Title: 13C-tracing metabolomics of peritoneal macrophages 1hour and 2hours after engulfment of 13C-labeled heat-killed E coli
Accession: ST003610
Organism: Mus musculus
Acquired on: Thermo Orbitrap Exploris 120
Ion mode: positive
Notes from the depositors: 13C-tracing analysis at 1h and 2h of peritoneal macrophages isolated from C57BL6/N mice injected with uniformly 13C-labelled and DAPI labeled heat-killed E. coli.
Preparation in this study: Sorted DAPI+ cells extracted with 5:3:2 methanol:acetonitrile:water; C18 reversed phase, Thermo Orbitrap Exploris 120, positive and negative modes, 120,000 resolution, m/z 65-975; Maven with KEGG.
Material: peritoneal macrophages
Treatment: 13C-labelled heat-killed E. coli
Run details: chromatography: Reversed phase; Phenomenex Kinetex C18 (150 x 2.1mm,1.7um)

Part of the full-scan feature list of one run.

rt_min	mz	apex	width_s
3.72	145.170	7.3e5	2
3.72	91.505	5.5e5	1
3.72	716.523	5.3e5	5
3.72	813.685	3.9e5	5
3.72	701.560	3.6e5	3
3.72	832.584	3.6e5	3
3.72	100.112	2.5e5	2
3.72	746.511	2.0e5	2
3.72	790.575	2.0e5	2
3.72	222.954	1.9e5	1
3.72	720.591	1.7e5	5
3.72	397.325	1.5e5	1
3.72	723.542	1.3e5	2
3.72	732.555	1.3e5	2
3.72	835.667	1.3e5	3
3.72	780.589	1.2e5	4
3.72	78.175	9.7e4	2
3.72	317.903	9.4e4	1
3.72	530.358	9.3e4	1
3.72	304.300	9.3e4	1
3.72	504.343	9.2e4	2
3.72	793.593	8.2e4	1
3.72	797.626	8.0e4	1
3.72	742.573	7.7e4	2
3.72	772.525	7.3e4	4
3.72	730.576	5.2e4	1
3.72	216.150	7.3e5	1
3.72	221.201	5.6e5	1
3.72	242.165	5.5e5	1
3.72	270.197	4.3e5	1
3.72	482.361	2.9e5	5
3.72	238.907	2.5e5	1
3.72	117.139	1.9e5	1
3.72	750.542	1.2e5	5
3.72	382.927	9.0e4	2
3.73	786.602	7.4e5	5
3.73	794.606	7.3e5	4
3.73	224.989	6.8e5	4
3.73	788.617	6.6e5	4
3.73	768.590	6.1e5	5
